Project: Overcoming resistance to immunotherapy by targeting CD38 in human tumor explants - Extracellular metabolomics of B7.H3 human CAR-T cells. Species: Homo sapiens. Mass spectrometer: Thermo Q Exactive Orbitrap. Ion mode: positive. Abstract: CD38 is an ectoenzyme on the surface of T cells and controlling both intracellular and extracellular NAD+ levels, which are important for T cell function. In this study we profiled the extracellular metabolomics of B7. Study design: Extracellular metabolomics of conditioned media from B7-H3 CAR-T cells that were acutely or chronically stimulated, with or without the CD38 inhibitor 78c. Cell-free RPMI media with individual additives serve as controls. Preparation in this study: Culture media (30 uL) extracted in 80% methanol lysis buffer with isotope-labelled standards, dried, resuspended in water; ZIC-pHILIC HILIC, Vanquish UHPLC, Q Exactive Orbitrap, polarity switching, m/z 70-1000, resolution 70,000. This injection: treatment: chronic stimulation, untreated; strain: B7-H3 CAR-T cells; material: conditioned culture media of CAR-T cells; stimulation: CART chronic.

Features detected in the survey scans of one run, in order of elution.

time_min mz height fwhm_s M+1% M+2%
2.57 218.139 4.5e5 47 - -
2.57 112.051 4.0e5 47 - -
2.59 138.066 1.3e6 13 - -
2.59 182.081 9.3e5 16 - -
2.59 186.096 7.2e5 29 - -
2.59 247.108 6.2e5 22 - -
2.59 317.074 5.4e5 20 - -
2.59 175.087 4.7e5 19 - -
2.61 239.049 6.2e5 67 - -
2.61 110.060 6.1e5 19 - -
2.61 169.076 3.9e5 16 - -
2.61 157.072 3.6e5 19 - -
2.63 197.092 1.7e6 46 - -
2.63 130.086 1.0e6 21 - -
2.63 243.088 5.7e5 14 - -
2.63 137.107 5.2e5 15 - -
2.63 271.042 4.2e5 13 - -
2.65 295.092 6.8e5 23 - -
2.65 113.035 4.3e5 12 - -
2.65 230.066 3.4e5 14 - -
2.67 147.055 6.2e5 13 - -
2.69 173.079 1.4e6 14 - -
2.69 76.039 1.4e6 27 - -
2.69 100.076 1.3e6 28 - -
2.69 89.060 1.3e6 15 - -
2.69 116.017 9.5e5 9 - -
2.69 168.138 5.4e5 89 - -
2.69 229.071 3.6e5 10 - -
2.71 168.123 3.5e6 14 - -
2.71 156.121 9.5e5 17 - -
2.72 202.108 2.9e6 27 8 -
2.72 170.045 2.7e6 20 9 -
2.72 153.066 1.6e6 24 - -
2.72 298.097 1.2e6 19 - -
2.72 260.186 1.1e6 32 - -
2.72 266.114 1.1e6 24 - -
2.72 146.045 8.1e5 12 - -
2.72 208.097 6.9e5 35 - -
2.72 537.152 6.5e5 47 - -
2.72 198.076 6.5e5 28 - -
